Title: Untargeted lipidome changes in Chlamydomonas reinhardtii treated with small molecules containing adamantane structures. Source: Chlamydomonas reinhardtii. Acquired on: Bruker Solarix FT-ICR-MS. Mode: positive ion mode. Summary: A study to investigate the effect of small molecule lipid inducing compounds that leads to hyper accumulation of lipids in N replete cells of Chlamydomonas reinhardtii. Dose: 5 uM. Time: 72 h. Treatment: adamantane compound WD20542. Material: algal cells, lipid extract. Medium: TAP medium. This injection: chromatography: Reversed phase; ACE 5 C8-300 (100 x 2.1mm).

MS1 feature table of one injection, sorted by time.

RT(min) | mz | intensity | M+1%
16.52 | 645.602 | 2.7e6 | -
16.52 | 645.138 | 2.1e6 | -
16.63 | 646.077 | 2.1e6 | -
16.64 | 1940.755 | 4.6e6 | -
16.65 | 1928.230 | 4.3e6 | -
16.65 | 1944.966 | 2.9e6 | -
16.67 | 645.632 | 2.8e6 | -
16.71 | 1932.386 | 5.0e6 | -
16.72 | 1924.082 | 3.0e6 | -
16.72 | 645.129 | 2.1e6 | -
16.73 | 645.597 | 2.9e6 | -
16.83 | 1936.562 | 5.4e6 | -
16.84 | 645.166 | 1.7e6 | -
16.85 | 646.077 | 2.0e6 | -
16.92 | 645.654 | 3.0e6 | -
16.92 | 645.189 | 2.3e6 | -
16.96 | 645.126 | 1.9e6 | -
17.00 | 1928.209 | 4.2e6 | -
17.03 | 1940.734 | 4.6e6 | -
17.04 | 1936.541 | 5.5e6 | -
17.04 | 1932.366 | 5.0e6 | -
17.06 | 645.073 | 2.3e6 | 72
17.18 | 645.562 | 2.6e6 | -
17.18 | 646.027 | 2.0e6 | -
17.20 | 645.955 | 1.7e6 | -
17.24 | 1936.473 | 5.5e6 | -
17.25 | 1932.308 | 4.9e6 | -
17.26 | 645.531 | 2.3e6 | -
17.27 | 645.603 | 1.7e6 | -
17.29 | 645.500 | 2.8e6 | -
17.30 | 645.575 | 2.5e6 | -
17.30 | 646.038 | 2.1e6 | -
17.30 | 645.109 | 2.1e6 | -
17.32 | 1924.001 | 2.9e6 | -
17.36 | 1944.866 | 2.8e6 | -
17.36 | 646.065 | 2.2e6 | -
17.42 | 645.610 | 1.8e6 | -
17.46 | 645.504 | 2.2e6 | -
17.47 | 1932.310 | 5.0e6 | -
17.60 | 645.619 | 1.7e6 | -
17.63 | 1936.468 | 5.6e6 | -
17.70 | 645.376 | 2.5e6 | -
17.81 | 1923.998 | 2.8e6 | -
17.83 | 644.942 | 1.9e6 | -
17.84 | 1944.876 | 3.0e6 | -
17.88 | 601.373 | 4.0e6 | -
17.91 | 1928.137 | 4.3e6 | -
17.91 | 645.385 | 2.5e6 | -
17.91 | 644.921 | 1.9e6 | -
17.92 | 567.377 | 2.6e6 | 44
17.95 | 583.370 | 1.8e6 | -
17.95 | 645.801 | 1.8e6 | -
17.97 | 567.393 | 2.2e6 | 51
17.98 | 645.735 | 1.9e6 | -
18.01 | 1932.317 | 4.9e6 | -
18.01 | 602.376 | 2.5e6 | -
18.04 | 1940.688 | 4.5e6 | -
18.04 | 602.347 | 2.2e6 | -
18.04 | 583.386 | 1.7e6 | -
18.05 | 601.395 | 6.4e6 | -
18.05 | 1928.158 | 4.2e6 | -
18.06 | 300.693 | 2.9e6 | -
18.06 | 644.901 | 2.2e6 | -
18.08 | 601.414 | 4.3e6 | 43
18.09 | 601.344 | 4.7e6 | -
18.10 | 602.398 | 3.3e6 | -
18.10 | 1924.018 | 2.8e6 | -
18.16 | 645.354 | 2.0e6 | -
18.17 | 645.824 | 1.9e6 | -
18.17 | 644.894 | 1.7e6 | -
18.25 | 1940.668 | 4.6e6 | -
18.25 | 762.470 | 1.9e6 | -
18.36 | 1944.897 | 2.7e6 | -
18.38 | 601.374 | 2.2e6 | -
18.38 | 645.753 | 2.1e6 | -
18.41 | 645.452 | 1.8e6 | -
18.42 | 645.426 | 2.3e6 | -
18.43 | 1936.506 | 5.4e6 | -
18.43 | 1932.331 | 4.8e6 | -
18.43 | 1924.034 | 2.9e6 | -
18.47 | 645.350 | 2.6e6 | -
18.47 | 644.886 | 1.8e6 | -
18.49 | 1940.687 | 4.5e6 | -
18.58 | 645.898 | 2.3e6 | -
18.62 | 645.404 | 2.2e6 | -
18.65 | 1928.149 | 4.2e6 | -
18.75 | 781.401 | 3.0e6 | -
18.76 | 645.508 | 2.9e6 | -
18.76 | 645.044 | 2.2e6 | -
18.76 | 645.974 | 2.2e6 | -
18.77 | 645.581 | 2.0e6 | -
18.79 | 1940.673 | 4.4e6 | -
18.88 | 1936.480 | 5.5e6 | -
18.89 | 645.028 | 2.0e6 | -
18.89 | 645.957 | 1.9e6 | -
18.92 | 784.421 | 1.8e6 | -
18.94 | 645.520 | 2.4e6 | -
18.94 | 645.986 | 1.8e6 | -
19.01 | 1932.344 | 5.1e6 | -
19.01 | 652.443 | 1.7e6 | -
19.03 | 1944.929 | 2.7e6 | -
19.03 | 764.485 | 1.8e6 | 55
19.06 | 1928.187 | 4.1e6 | -
19.10 | 1936.497 | 5.5e6 | -
19.12 | 1928.153 | 4.3e6 | -
19.12 | 645.326 | 2.7e6 | -
19.14 | 1932.311 | 5.2e6 | -
19.14 | 1924.024 | 3.0e6 | -
19.16 | 1924.064 | 2.7e6 | -
19.17 | 645.748 | 2.1e6 | -
19.18 | 1940.692 | 4.6e6 | -
19.18 | 645.299 | 2.6e6 | -
19.18 | 763.562 | 1.8e6 | -
19.19 | 1940.732 | 4.4e6 | -
19.21 | 585.385 | 2.5e6 | 46
19.22 | 585.401 | 3.0e6 | 38
19.22 | 585.353 | 1.9e6 | -
19.24 | 645.283 | 2.8e6 | -
19.28 | 776.447 | 3.6e6 | -
19.29 | 645.307 | 2.7e6 | -
19.31 | 776.482 | 5.5e6 | 45
19.31 | 776.395 | 2.7e6 | 51
19.31 | 388.233 | 1.7e6 | 51
19.32 | 777.451 | 1.8e6 | -
19.37 | 645.343 | 2.4e6 | -
19.38 | 734.339 | 2.6e6 | 39
19.38 | 601.395 | 2.2e6 | 45
19.39 | 734.417 | 4.2e6 | 51
19.39 | 601.375 | 1.9e6 | -
19.40 | 734.443 | 2.2e6 | 48
19.41 | 1944.892 | 2.9e6 | -
19.49 | 645.351 | 1.7e6 | -
19.52 | 1936.442 | 5.7e6 | -
19.52 | 1928.115 | 4.4e6 | -
19.52 | 645.406 | 2.9e6 | -
19.55 | 1923.985 | 3.0e6 | -
19.59 | 645.310 | 2.5e6 | -
19.59 | 645.775 | 1.9e6 | -
19.63 | 1944.899 | 2.8e6 | -
19.64 | 1940.701 | 4.6e6 | -
19.68 | 645.735 | 1.8e6 | -
19.68 | 644.806 | 1.7e6 | -
19.73 | 1928.174 | 4.2e6 | -
19.74 | 645.323 | 2.3e6 | -
19.74 | 644.858 | 1.7e6 | -
19.77 | 1924.038 | 2.9e6 | -
19.79 | 1936.509 | 5.7e6 | -
19.79 | 1932.334 | 5.1e6 | -
19.82 | 1932.359 | 4.9e6 | -
19.84 | 645.237 | 2.5e6 | -
19.86 | 1924.050 | 2.8e6 | -
19.96 | 1924.015 | 2.9e6 | -
19.96 | 740.452 | 1.9e6 | -
19.98 | 740.486 | 3.0e6 | 51
19.98 | 1944.925 | 2.8e6 | -
20.01 | 1928.171 | 4.1e6 | -
20.01 | 645.253 | 2.5e6 | -
20.04 | 779.503 | 3.8e6 | -
20.05 | 1940.681 | 4.8e6 | -
20.06 | 628.390 | 2.1e6 | -
20.06 | 389.241 | 2.0e6 | 57
20.08 | 628.445 | 3.6e6 | -
20.09 | 645.277 | 2.3e6 | -
20.10 | 778.463 | 3.5e6 | 49
20.11 | 629.449 | 1.8e6 | -
20.12 | 778.499 | 6.0e6 | -
20.12 | 1944.887 | 2.9e6 | -
20.12 | 778.410 | 2.8e6 | -
20.21 | 783.533 | 2.6e6 | -
20.21 | 569.392 | 2.3e6 | 42
20.23 | 551.399 | 6.4e6 | -
20.24 | 551.357 | 3.2e6 | 47
20.24 | 552.387 | 2.7e6 | -
20.24 | 275.696 | 2.0e6 | 48
20.25 | 569.407 | 2.5e6 | -
20.25 | 645.248 | 2.3e6 | -
20.25 | 551.416 | 2.3e6 | -
20.26 | 1154.777 | 2.0e6 | -
20.26 | 644.762 | 1.9e6 | -
20.26 | 645.692 | 1.8e6 | -
20.28 | 551.383 | 4.6e6 | -
20.28 | 552.403 | 3.0e6 | -
20.28 | 782.533 | 2.9e6 | -
20.33 | 644.786 | 1.9e6 | -
20.42 | 1940.716 | 4.5e6 | -
20.46 | 645.441 | 2.1e6 | -
20.46 | 644.980 | 1.7e6 | -
20.47 | 782.532 | 6.3e6 | -
20.47 | 785.434 | 4.3e6 | 15
20.50 | 804.572 | 2.7e6 | -
20.51 | 645.025 | 1.8e6 | -
20.52 | 804.536 | 2.0e6 | -
20.54 | 1924.027 | 2.9e6 | -
20.55 | 1924.054 | 2.9e6 | -
20.55 | 1944.935 | 2.8e6 | -
20.56 | 787.567 | 2.0e6 | -
20.57 | 787.449 | 6.7e6 | -
20.57 | 782.543 | 4.5e6 | -
20.57 | 848.592 | 3.6e6 | 52
20.57 | 782.494 | 3.3e6 | -
